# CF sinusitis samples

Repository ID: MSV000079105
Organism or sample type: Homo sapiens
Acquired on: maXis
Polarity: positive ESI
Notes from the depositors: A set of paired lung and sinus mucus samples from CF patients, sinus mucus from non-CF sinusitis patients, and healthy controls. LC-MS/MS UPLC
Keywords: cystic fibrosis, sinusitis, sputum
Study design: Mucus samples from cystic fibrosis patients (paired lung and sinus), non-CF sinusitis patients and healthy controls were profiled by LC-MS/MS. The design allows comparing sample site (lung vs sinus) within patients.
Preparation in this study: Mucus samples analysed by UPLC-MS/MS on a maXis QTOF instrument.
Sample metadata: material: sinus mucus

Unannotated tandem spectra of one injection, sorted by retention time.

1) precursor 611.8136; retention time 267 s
strong (>30%): 133.0911 136.0744 144.0800 159.0994 161.0811 166.0893 175.0862 187.0956 188.1021 210.1163 217.0842 235.1428 265.1520 271.1611 388.8640 436.8022 483.2555 534.9930

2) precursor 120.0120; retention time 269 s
strong (>30%): 92.0473 106.0657 116.0023

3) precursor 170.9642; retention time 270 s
strong (>30%): 106.9662 116.9320 124.9729 133.9796 134.9454 142.9911 152.9518 163.9710 170.9657
medium (5-30%): 117.9287 131.9743 147.9236 161.1039

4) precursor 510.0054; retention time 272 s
strong (>30%): 110.0759 158.0943 214.1512 214.9645 232.1277 244.0915 350.8842 351.3840 383.8333 388.8977 389.8989 397.8555 405.8506 412.0162 418.2934 436.8480 438.8761 472.8514

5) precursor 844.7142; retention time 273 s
strong (>30%): 120.0803 159.0793 312.1353 320.1858 336.9083 353.1732 417.7237 442.1970 445.0012 499.2542 607.3095 613.3226 663.1954 698.3366 700.7474 734.7517 834.4294 836.4485

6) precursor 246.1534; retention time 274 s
strong (>30%): 96.0793 121.1075 154.0714 160.9928 165.9700 174.9387 176.9000 179.9198 181.0535 185.8977 200.9579 221.9327 223.9270 233.9324 239.9366 239.9736 240.9519 241.9477

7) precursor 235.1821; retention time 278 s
strong (>30%): 116.9324 133.9156 134.9401 136.1101 143.0221 144.0020 148.9517 158.9302 161.0786 161.9538 164.9276 167.9888 178.8988 200.9370 200.9477 201.9324 216.9296 218.9413

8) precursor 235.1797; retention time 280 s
strong (>30%): 134.9431 140.9825 143.9518 155.9248 157.9392 158.9137 164.9204 176.9371 182.9221 198.9294 200.9288 200.9523 201.9360 203.9369 209.9519 216.9347 218.9373 232.9472

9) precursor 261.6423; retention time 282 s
strong (>30%): 200.9235 218.9306 236.9482 254.9590
medium (5-30%): 117.0443 124.9810 126.0207 133.9778 144.0003 162.9278 172.9046 174.9361 180.9062 196.9214 200.9776 203.9653 205.1323 214.9849

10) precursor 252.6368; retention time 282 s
strong (>30%): 110.0718 125.9895 149.0610 150.9672 159.1217 178.1171 185.9574 191.9567 196.1652 198.9166 200.9466 208.9409 210.9479 215.1367 221.9302 230.9296 234.9510 239.9427

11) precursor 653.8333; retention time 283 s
strong (>30%): 110.0760 120.0803 124.0823 130.0486 133.0859 166.0934 199.0721 200.1152 210.1134 215.1455 256.1520 365.7225 375.2107 377.7245 485.4762 493.3086 530.7252 536.6008

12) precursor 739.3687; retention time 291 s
strong (>30%): 217.0848 245.0786 344.1517
medium (5-30%): 166.0913 181.0626 218.0822 227.0736 246.0749 258.1306 316.1527 331.2047 420.2249 549.7783 579.7760 584.7319 587.2516 729.4476 736.9381

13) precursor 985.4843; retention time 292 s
strong (>30%): 187.1044 191.0864 204.0904 229.1567 286.1698 383.1981 618.7612 685.4587 736.7058 838.1951 839.6593 849.5323 861.9153 887.2997 892.9702 894.2017 902.0447 981.1616

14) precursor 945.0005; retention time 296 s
strong (>30%): 104.0552 135.0072 186.1800 189.0888 205.0867 213.0953 236.1139 319.1468 373.1703 389.2055 481.2713 673.8316 696.4288 745.2003 808.3256 813.5340 879.0313 944.9982

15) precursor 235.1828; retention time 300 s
strong (>30%): 141.0038 143.9518 150.9183 163.9710 170.9527 171.9247 178.8696 178.9238 180.9306 184.9113 191.9181 193.9472 194.9136 198.9163 200.9466 218.8982 218.9395 219.9241

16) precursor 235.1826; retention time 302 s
strong (>30%): 97.9908 120.9542 132.9041 146.9135 158.9262 164.9281 164.9511 179.9198 182.9140 182.9383 199.9210 200.9108 200.9442 208.9351 212.9152 218.9336
medium (5-30%): 131.9765 222.9419

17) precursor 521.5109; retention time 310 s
strong (>30%): 120.0781 168.9756 227.1786 355.3871 395.4813 414.8367 419.8334 432.7728 432.9922 434.8536 442.4921 445.0096 449.1419 456.8341 462.8216 475.4906 498.5117 507.4983

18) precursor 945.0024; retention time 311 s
strong (>30%): 135.0072 136.0776 173.0748 185.1685 229.1175 231.0677 324.6815 371.2007 390.2309 434.7043 452.1543 523.1871 527.6669 592.2830 613.8304 750.3595 773.1820 945.0004

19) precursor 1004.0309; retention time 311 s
strong (>30%): 104.0540 167.1180 217.1196 271.1709 340.2701 341.2179 367.1397 510.2397 615.8931 799.9055 817.6547 867.1115 872.1235 875.9951 898.6647 899.5540 943.9998 957.3323

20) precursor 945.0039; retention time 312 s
strong (>30%): 120.0650 120.0825 154.0887 185.0629 212.1057 229.1265 258.1402 283.1372 511.2292 562.3319 595.3237 641.3753 742.2856 786.6600 817.3701 817.6205 823.1784 945.0023

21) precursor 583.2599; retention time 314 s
strong (>30%): 120.0803 126.0453 253.1286 330.1697 343.1286 351.8841 369.1559 448.8594 479.0558 583.2580
medium (5-30%): 129.0956 177.1171 251.1125 265.1580 327.1678 390.3449 492.9064 514.8084

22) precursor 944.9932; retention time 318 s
strong (>30%): 138.0535 138.0979 183.0783 186.0823 201.1216 243.1348 250.1326 269.1591 368.2349 392.1834 400.2489 539.2827 583.4525 696.7019 746.8310 800.4572 871.2363 944.9902

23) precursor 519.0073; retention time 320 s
strong (>30%): 226.0850 264.1544 379.4555 379.6571 390.8956 405.8586 410.8293 424.7780 426.7574 438.8261 442.4909 448.3915 450.2857 476.8977 498.4997 502.8268 504.8102 506.7706

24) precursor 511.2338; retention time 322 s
strong (>30%): 511.2361
medium (5-30%): 176.9000 192.0036 276.9233 288.1089 290.8924 300.1467 310.8392 357.1301 371.8892 381.4041 390.3607 392.3253 395.2359 416.9756 419.8212 421.4865 458.8185

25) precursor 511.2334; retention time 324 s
strong (>30%): 511.2325
medium (5-30%): 100.1131 217.0735 234.0237 278.9073 337.3907 352.8816 362.1460 367.3914 370.8211 391.8721 396.0038 396.3247 411.0997 417.3984 424.8477 439.9232 481.0704

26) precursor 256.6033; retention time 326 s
strong (>30%): 98.9752 105.0707 107.0848 110.9744 119.0891 131.0476 135.0823 136.0838 156.0499 169.0517 171.0360 194.9462 211.0838 212.9181 234.9385
medium (5-30%): 146.9135 186.9263 203.9170

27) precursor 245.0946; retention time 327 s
strong (>30%): 107.0856 119.0847 124.9939 131.0043 135.0775 143.0459 147.9211 169.0506 181.0669 183.9464 186.9112 199.9266 200.0054 202.8951 205.9141 211.0578 230.9860 231.9458

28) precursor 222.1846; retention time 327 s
strong (>30%): 134.9412 140.9624 156.9737 158.9699 176.9809
medium (5-30%): 108.0889 111.0680 114.9224 116.9270 122.9520 132.9661 143.9996 146.9714 152.9523 158.9287 188.9766 196.9437 202.9348

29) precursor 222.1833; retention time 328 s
strong (>30%): 122.9485 134.9426 152.9544 158.9728 176.9831
medium (5-30%): 97.9928 101.9473 112.9383 114.9480 116.9317 137.9693 140.9601 158.8911 168.9032 172.9588 195.0018 207.9467 212.9213

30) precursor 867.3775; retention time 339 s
strong (>30%): 453.1713 454.1713
medium (5-30%): 455.1707
weak (<5%): 115.0568 122.0313 129.0504 175.1204 187.1426 223.0281 278.1367 368.1547 437.1986 453.2467 503.7733 644.5748 782.1173
